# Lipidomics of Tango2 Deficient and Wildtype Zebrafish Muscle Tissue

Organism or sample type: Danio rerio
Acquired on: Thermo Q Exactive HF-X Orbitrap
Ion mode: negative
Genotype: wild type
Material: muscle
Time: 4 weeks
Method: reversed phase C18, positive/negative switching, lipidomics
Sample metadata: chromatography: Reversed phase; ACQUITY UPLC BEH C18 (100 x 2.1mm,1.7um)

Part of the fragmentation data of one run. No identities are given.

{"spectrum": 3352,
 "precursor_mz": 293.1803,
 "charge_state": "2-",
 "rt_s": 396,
 "mzs": [60.6342, 96.9592, 164.8360, 217.4794, 217.5048, 244.9839, 252.9876, 272.9971, 293.1798],
 "intensities": [15, 465, 17, 21, 40, 18, 48, 49, 1000]}

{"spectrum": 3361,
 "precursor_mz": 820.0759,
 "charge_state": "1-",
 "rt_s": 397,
 "mzs": [170.0225, 487.5575, 635.2653, 740.9670, 820.0836],
 "intensities": [158, 174, 162, 174, 1000]}

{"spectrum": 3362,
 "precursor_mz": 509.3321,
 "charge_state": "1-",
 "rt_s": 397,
 "mzs": [60.9275, 76.0896, 79.9564, 80.9643, 163.0763, 164.1632, 200.8315, 243.0349, 509.3318],
 "intensities": [107, 33, 1000, 117, 141, 36, 40, 137, 844]}

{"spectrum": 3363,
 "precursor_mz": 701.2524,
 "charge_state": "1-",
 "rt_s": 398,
 "mzs": [125.8722, 127.8695, 160.8412, 162.8387, 243.8804, 257.8597, 323.1049, 404.6535, 701.2569],
 "intensities": [91, 128, 118, 1000, 56, 61, 56, 58, 356]}

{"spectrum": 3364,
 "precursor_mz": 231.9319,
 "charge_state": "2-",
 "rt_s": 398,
 "mzs": [84.9379, 99.9248, 100.9325, 113.9407, 115.9199, 116.9276, 127.8695, 128.8776, 129.9351, 142.9440, 143.9515, 144.9232, 147.9467, 159.8598, 175.9415, 181.8977, 186.9344, 187.9421, 204.8852, 218.6513, 218.6768, 218.9244],
 "intensities": [227, 950, 351, 111, 593, 524, 949, 106, 298, 400, 390, 245, 129, 270, 1000, 193, 510, 593, 105, 120, 242, 158]}

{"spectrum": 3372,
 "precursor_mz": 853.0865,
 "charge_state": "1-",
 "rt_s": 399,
 "mzs": [60.9271, 67.9742, 195.0017, 213.0143, 223.7534, 367.1439, 559.5807, 702.1395, 853.0874],
 "intensities": [247, 136, 124, 194, 124, 121, 143, 191, 1000]}

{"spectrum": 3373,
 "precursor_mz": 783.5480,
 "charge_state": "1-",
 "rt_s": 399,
 "mzs": [60.9300, 60.9330, 209.1436, 215.0388, 215.0648, 269.2491, 432.2462, 441.3907, 513.0424, 513.2907, 691.0688, 783.5460],
 "intensities": [91, 89, 47, 568, 146, 1000, 43, 39, 47, 60, 47, 456]}

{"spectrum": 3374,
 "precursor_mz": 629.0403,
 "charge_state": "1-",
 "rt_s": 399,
 "mzs": [60.9275, 100.0140, 162.8397, 249.0417, 416.0280, 430.2320, 584.6635, 609.0369, 629.0389],
 "intensities": [29, 16, 16, 17, 21, 19, 18, 20, 1000]}

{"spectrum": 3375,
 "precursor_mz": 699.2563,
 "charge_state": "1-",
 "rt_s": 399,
 "mzs": [119.9617, 125.8727, 160.8416, 215.9296, 215.9558, 241.8853, 365.1169, 560.5448, 699.2547],
 "intensities": [40, 92, 1000, 275, 197, 153, 46, 40, 300]}

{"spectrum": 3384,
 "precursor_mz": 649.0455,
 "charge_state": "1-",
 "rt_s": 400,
 "mzs": [100.1368, 201.1505, 213.0156, 215.1633, 215.1900, 347.0125, 435.0227, 580.0476, 587.9393, 629.0388, 649.0463],
 "intensities": [13, 14, 30, 67, 133, 17, 209, 15, 16, 27, 1000]}

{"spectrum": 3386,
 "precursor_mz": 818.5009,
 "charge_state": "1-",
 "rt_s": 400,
 "mzs": [66.9797, 78.9586, 138.8525, 218.1135, 218.1396, 275.2026, 327.0570, 365.3584, 439.1936],
 "intensities": [111, 87, 93, 414, 147, 1000, 96, 109, 124]}

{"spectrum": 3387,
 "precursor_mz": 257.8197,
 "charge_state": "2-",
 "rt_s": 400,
 "mzs": [219.8455, 221.8425],
 "intensities": [471, 1000]}

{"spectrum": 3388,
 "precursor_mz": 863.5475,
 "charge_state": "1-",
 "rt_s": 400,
 "mzs": [60.9246, 79.0785, 211.0932, 213.0145, 301.7043, 702.3912],
 "intensities": [1000, 334, 312, 728, 845, 754]}

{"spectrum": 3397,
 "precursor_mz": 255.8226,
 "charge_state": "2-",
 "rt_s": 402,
 "mzs": [219.8454],
 "intensities": [1000]}

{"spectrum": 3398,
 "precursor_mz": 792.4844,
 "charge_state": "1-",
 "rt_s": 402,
 "mzs": [60.9205, 60.9248, 60.9329, 93.9402, 112.8927, 146.0544, 247.1703, 273.1028, 277.1537, 277.2165, 531.6190],
 "intensities": [494, 850, 718, 542, 487, 455, 1000, 541, 552, 703, 514]}

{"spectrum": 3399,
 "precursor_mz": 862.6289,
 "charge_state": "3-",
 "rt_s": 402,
 "mzs": [702.0312],
 "intensities": [1000]}

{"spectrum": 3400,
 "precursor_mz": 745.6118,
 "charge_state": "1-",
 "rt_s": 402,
 "mzs": [60.9228, 60.9262, 67.9146, 736.8876, 737.0720],
 "intensities": [1000, 946, 536, 515, 663]}

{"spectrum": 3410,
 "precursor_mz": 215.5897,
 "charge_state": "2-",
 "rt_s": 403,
 "mzs": [122.8937, 125.8725, 126.8802, 157.8626, 166.9925, 170.8703, 182.8592, 194.9870],
 "intensities": [34, 1000, 78, 280, 42, 47, 42, 82]}

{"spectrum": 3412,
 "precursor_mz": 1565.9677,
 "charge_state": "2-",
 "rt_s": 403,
 "mzs": [306.1694, 349.0173, 373.0057, 443.8112, 467.7471, 587.3297, 710.4120, 741.0287, 1008.5079, 1345.8865],
 "intensities": [342, 314, 357, 327, 325, 354, 1000, 344, 397, 401]}

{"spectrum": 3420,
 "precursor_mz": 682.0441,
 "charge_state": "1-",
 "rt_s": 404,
 "mzs": [59.8974, 104.9071, 143.0110, 160.8425, 176.9151, 213.0146, 219.0920, 229.0092, 411.1902, 453.0338, 650.0497, 682.0411],
 "intensities": [45, 38, 231, 53, 39, 478, 191, 52, 39, 1000, 86, 462]}

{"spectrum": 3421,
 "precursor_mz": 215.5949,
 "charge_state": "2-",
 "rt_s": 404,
 "mzs": [122.8933, 125.8724, 126.8803, 157.8626, 166.9921, 170.8698, 182.8587, 194.9870],
 "intensities": [33, 1000, 75, 275, 49, 37, 41, 82]}

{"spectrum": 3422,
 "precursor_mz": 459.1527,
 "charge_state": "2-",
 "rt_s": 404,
 "mzs": [60.9262, 60.9293, 162.8392, 245.0909, 301.6548],
 "intensities": [32, 49, 289, 1000, 58]}

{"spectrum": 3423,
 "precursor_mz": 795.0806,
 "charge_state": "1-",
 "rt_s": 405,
 "mzs": [75.0863, 102.0460, 137.8537, 185.9574, 218.9998, 281.2491, 369.2666, 795.0807],
 "intensities": [171, 192, 164, 167, 752, 1000, 187, 539]}

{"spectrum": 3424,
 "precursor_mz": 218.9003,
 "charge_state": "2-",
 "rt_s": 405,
 "mzs": [60.5777, 61.9873, 127.8691, 128.8700, 129.8662, 132.9895, 142.8972, 154.9920, 158.8923, 160.8416, 170.9868, 174.9898, 175.0374, 178.9918, 184.8756, 190.9925, 198.9808, 198.9995, 201.8345, 201.8798, 202.8864],
 "intensities": [64, 56, 85, 53, 66, 80, 67, 63, 76, 1000, 121, 332, 122, 163, 82, 108, 226, 209, 183, 49, 96]}

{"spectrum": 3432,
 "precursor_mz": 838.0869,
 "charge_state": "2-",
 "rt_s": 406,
 "mzs": [60.7443, 60.7473, 64.7732, 75.3271, 105.8981, 110.4053, 162.3266, 180.8165, 215.9612, 215.9876, 461.8505, 586.6729, 838.0876],
 "intensities": [229, 220, 113, 122, 117, 126, 131, 131, 1000, 353, 130, 143, 271]}

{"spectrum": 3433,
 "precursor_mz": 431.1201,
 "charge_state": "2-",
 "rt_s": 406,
 "mzs": [60.9269, 64.0478, 154.0135, 160.8416, 161.8425, 162.8386, 168.9634, 171.0566, 173.0579, 187.0976, 199.0372, 203.9708, 215.9105, 215.9401, 215.9763, 231.0099, 231.0751, 233.3265, 301.7177, 370.9918, 390.9926, 411.0038],
 "intensities": [85, 54, 67, 883, 75, 401, 54, 59, 388, 72, 786, 55, 58, 174, 259, 67, 1000, 65, 61, 73, 108, 205]}

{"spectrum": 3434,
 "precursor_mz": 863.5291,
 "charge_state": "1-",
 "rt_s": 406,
 "mzs": [213.0154, 215.7635, 215.7900, 405.8205, 594.7720, 833.6042],
 "intensities": [304, 1000, 824, 168, 164, 160]}

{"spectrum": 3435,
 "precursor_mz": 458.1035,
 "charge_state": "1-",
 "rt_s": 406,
 "mzs": [160.8416, 162.8386, 222.8501, 458.1041],
 "intensities": [87, 1000, 102, 367]}

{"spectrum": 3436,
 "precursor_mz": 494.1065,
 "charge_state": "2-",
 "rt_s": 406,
 "mzs": [50.0448, 58.9110, 59.6778, 60.7980, 132.7131, 160.8417, 204.8379, 215.5433, 220.8544, 222.8500, 286.7288, 301.6591, 335.6972, 456.1339, 458.1310, 464.7255, 494.1123],
 "intensities": [63, 76, 74, 200, 79, 137, 188, 1000, 393, 707, 92, 159, 82, 194, 442, 85, 209]}

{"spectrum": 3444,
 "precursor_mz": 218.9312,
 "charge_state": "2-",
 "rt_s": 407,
 "mzs": [60.9278, 61.9873, 127.8696, 129.8663, 132.9898, 142.8983, 157.8846, 158.8928, 160.8416, 170.9868, 174.9898, 175.0368, 178.9926, 184.8764, 190.9921, 198.9814, 198.9993, 201.8353, 201.8802, 202.8874],
 "intensities": [114, 95, 49, 155, 53, 58, 54, 65, 1000, 98, 280, 80, 188, 98, 100, 200, 205, 117, 111, 138]}

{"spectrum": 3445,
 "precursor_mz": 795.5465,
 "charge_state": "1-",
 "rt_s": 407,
 "mzs": [58.9464, 60.9264, 213.0149, 281.2498, 304.3775, 337.7024, 407.3599, 461.1606, 595.6282, 702.1799, 795.5471],
 "intensities": [192, 295, 214, 1000, 188, 169, 178, 179, 221, 234, 469]}

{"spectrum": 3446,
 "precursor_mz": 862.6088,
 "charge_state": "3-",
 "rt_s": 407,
 "mzs": [217.5023, 435.0190],
 "intensities": [1000, 217]}

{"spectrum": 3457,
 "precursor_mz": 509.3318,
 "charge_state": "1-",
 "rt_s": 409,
 "mzs": [60.9270, 60.9304, 79.9564, 80.9641, 163.0759, 243.0327, 509.3316],
 "intensities": [42, 44, 995, 67, 186, 148, 1000]}

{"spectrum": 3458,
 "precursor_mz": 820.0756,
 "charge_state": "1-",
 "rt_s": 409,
 "mzs": [60.9239, 60.9271, 111.1139, 217.0543, 236.2292, 266.7309, 275.2024, 276.2068, 680.8495, 820.0742],
 "intensities": [170, 259, 130, 156, 137, 164, 635, 398, 152, 1000]}

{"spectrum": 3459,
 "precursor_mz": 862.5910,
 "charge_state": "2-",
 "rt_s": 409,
 "mzs": [60.5368, 60.7675, 87.6235, 100.6995, 129.7050, 138.7351, 166.2102, 203.5837, 208.7008, 213.0140, 215.7778, 215.8042, 435.0262],
 "intensities": [94, 254, 98, 122, 106, 95, 108, 108, 112, 200, 1000, 283, 111]}

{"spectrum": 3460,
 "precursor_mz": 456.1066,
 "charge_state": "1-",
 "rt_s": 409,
 "mzs": [59.0129, 160.8417, 215.7619, 215.7879, 220.8529, 456.1054],
 "intensities": [68, 1000, 98, 193, 171, 284]}

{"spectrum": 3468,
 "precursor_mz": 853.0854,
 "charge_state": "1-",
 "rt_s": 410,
 "mzs": [60.9303, 60.9339, 61.9620, 90.9966, 100.0428, 151.8795, 213.0141, 215.0326, 215.0588, 853.0900],
 "intensities": [245, 186, 86, 115, 106, 112, 202, 629, 1000, 830]}

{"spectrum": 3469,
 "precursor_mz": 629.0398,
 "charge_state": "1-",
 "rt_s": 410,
 "mzs": [59.9828, 60.9282, 76.0365, 521.0208, 609.0336, 629.0397],
 "intensities": [15, 40, 16, 28, 28, 1000]}

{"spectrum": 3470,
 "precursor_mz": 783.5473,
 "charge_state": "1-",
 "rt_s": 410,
 "mzs": [88.0862, 188.8298, 215.9284, 215.9552, 269.2495, 783.5456],
 "intensities": [52, 53, 197, 368, 1000, 608]}

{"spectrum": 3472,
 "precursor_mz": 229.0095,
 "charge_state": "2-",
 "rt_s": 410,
 "mzs": [60.5864, 80.9158, 92.9948, 99.9248, 100.9249, 125.8725, 129.6099, 142.9921, 157.8625, 167.1435, 178.9919, 180.9912, 181.0086, 181.8976, 182.9549, 188.9966, 204.8841, 209.0034, 211.1355, 218.7310, 229.0099, 246.9330],
 "intensities": [12, 260, 15, 34, 28, 71, 11, 11, 29, 10, 17, 11, 21, 39, 15, 35, 34, 47, 16, 35, 1000, 16]}

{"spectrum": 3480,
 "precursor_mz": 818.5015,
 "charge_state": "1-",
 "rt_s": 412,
 "mzs": [60.9285, 63.9437, 275.2030, 634.9885, 701.9274],
 "intensities": [307, 129, 1000, 111, 136]}

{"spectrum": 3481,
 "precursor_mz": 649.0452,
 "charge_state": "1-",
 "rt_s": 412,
 "mzs": [64.9781, 162.8389, 187.8752, 192.8415, 213.0146, 215.1684, 215.1934, 301.7042, 327.0079, 347.0122, 367.0186, 387.0238, 405.0198, 435.0237, 436.0286, 572.0813, 580.0501, 629.0383, 649.0462],
 "intensities": [13, 13, 13, 16, 23, 173, 32, 31, 16, 28, 27, 23, 17, 194, 18, 15, 16, 38, 1000]}

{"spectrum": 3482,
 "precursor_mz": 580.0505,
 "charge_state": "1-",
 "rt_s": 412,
 "mzs": [121.8746, 218.1122, 218.1382, 253.8922, 327.0305, 367.0353, 476.5353, 491.0440, 530.6307, 544.2906, 559.0352, 560.0431, 580.0505],
 "intensities": [7, 32, 14, 8, 8, 77, 9, 21, 8, 8, 19, 16, 1000]}

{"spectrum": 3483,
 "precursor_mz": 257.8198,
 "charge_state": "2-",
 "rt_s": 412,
 "mzs": [219.8456, 221.8425],
 "intensities": [454, 1000]}

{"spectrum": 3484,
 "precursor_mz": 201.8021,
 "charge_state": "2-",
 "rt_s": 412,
 "mzs": [141.8676, 159.8929, 164.8357, 166.8328, 201.8019, 219.8457],
 "intensities": [64, 134, 1000, 321, 750, 73]}

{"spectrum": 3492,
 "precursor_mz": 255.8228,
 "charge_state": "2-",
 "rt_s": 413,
 "mzs": [219.8455],
 "intensities": [1000]}

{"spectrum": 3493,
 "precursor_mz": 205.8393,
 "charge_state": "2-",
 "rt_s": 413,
 "mzs": [125.8725, 157.8625, 160.8416, 161.8495, 205.8408],
 "intensities": [1000, 258, 279, 278, 35]}

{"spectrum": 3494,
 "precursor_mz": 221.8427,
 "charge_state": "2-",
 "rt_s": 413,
 "mzs": [154.9912, 161.8936, 162.8386, 176.8367, 184.8764, 186.8733, 202.8878, 203.8321, 203.8759, 204.8831, 219.8460, 221.8425],
 "intensities": [5, 7, 158, 24, 8, 9, 7, 26, 8, 9, 6, 1000]}

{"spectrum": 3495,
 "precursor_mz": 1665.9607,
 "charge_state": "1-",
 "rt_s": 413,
 "mzs": [129.4772, 145.3346, 155.1172, 190.3660, 209.2323, 211.6722, 218.0783, 748.2319],
 "intensities": [166, 173, 163, 153, 162, 179, 1000, 172]}

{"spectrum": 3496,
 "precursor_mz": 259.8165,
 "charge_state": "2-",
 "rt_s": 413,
 "mzs": [218.0768, 221.8424, 223.8394, 259.8176],
 "intensities": [38, 1000, 616, 37]}

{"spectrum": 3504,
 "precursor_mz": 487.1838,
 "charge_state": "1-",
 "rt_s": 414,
 "mzs": [60.9295, 73.0397, 85.0396, 173.0586, 259.1069, 301.7036, 326.3731, 487.1837],
 "intensities": [145, 690, 82, 69, 1000, 141, 51, 563]}

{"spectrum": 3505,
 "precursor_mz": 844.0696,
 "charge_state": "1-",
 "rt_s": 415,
 "mzs": [60.5760, 116.5951, 170.9594, 217.3601, 219.0969, 254.5702, 762.9164],
 "intensities": [395, 241, 200, 226, 1000, 235, 320]}

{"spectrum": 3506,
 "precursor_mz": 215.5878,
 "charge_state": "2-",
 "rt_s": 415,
 "mzs": [122.8937, 125.8725, 126.8802, 157.8626, 166.9926, 170.8700, 182.8598, 194.9876, 219.0989],
 "intensities": [34, 1000, 89, 268, 38, 45, 36, 62, 44]}

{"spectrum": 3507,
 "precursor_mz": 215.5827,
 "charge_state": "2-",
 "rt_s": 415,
 "mzs": [122.8932, 125.8724, 126.8801, 157.8626, 166.9923, 194.9880],
 "intensities": [42, 1000, 84, 273, 37, 66]}

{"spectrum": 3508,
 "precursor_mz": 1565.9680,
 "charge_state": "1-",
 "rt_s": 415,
 "mzs": [284.9060, 301.6487, 688.7925, 710.5529],
 "intensities": [242, 358, 281, 1000]}

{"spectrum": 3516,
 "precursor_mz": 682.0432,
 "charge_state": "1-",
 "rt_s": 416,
 "mzs": [92.9950, 143.0109, 151.0918, 191.0248, 213.0143, 219.0982, 239.0110, 443.3997, 453.0337, 538.2750, 650.0562, 682.0429],
 "intensities": [53, 204, 37, 37, 365, 183, 72, 45, 1000, 43, 108, 496]}

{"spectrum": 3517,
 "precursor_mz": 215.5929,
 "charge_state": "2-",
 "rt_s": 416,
 "mzs": [125.8724, 126.8806, 157.8627, 166.9926, 170.8704, 182.8591, 194.9876],
 "intensities": [1000, 61, 279, 31, 48, 30, 58]}

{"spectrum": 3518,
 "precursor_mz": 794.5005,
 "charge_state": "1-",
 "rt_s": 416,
 "mzs": [57.0399, 94.9223, 169.9326, 215.8559, 215.8811, 249.1873, 277.2170],
 "intensities": [86, 124, 112, 307, 1000, 255, 394]}

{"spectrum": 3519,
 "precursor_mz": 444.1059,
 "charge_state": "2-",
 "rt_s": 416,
 "mzs": [60.7314, 60.7344, 160.8416, 162.8385, 216.0828, 216.1082, 409.1425, 444.1017],
 "intensities": [45, 38, 1000, 535, 233, 53, 33, 427]}

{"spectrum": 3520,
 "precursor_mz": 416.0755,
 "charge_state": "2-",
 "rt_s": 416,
 "mzs": [60.7315, 160.8416, 162.8383, 216.0792, 381.1046, 416.0806],
 "intensities": [52, 1000, 53, 253, 31, 266]}

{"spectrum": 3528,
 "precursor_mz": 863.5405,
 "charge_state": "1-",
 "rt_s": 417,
 "mzs": [213.0133, 215.7544, 215.7811, 331.1778, 419.6979, 435.0250],
 "intensities": [401, 1000, 750, 169, 189, 183]}

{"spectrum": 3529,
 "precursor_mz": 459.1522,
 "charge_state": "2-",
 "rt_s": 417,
 "mzs": [60.5775, 125.2874, 147.4299, 162.8385, 164.8355, 218.9885, 219.0133, 245.0912, 356.9996, 380.0435, 418.9848, 438.9859],
 "intensities": [34, 31, 32, 354, 78, 56, 65, 1000, 34, 32, 39, 39]}

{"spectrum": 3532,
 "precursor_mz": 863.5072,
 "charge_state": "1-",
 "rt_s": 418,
 "mzs": [60.9258, 193.0082, 213.0145, 214.0185, 301.7068, 327.0085, 347.0105, 367.0176, 387.0240, 405.0165, 407.0323, 435.0234, 436.0286, 580.0519, 629.0393, 649.0493, 650.0537, 682.0453],
 "intensities": [32, 92, 1000, 58, 37, 40, 118, 200, 127, 52, 36, 354, 42, 72, 41, 52, 60, 61]}
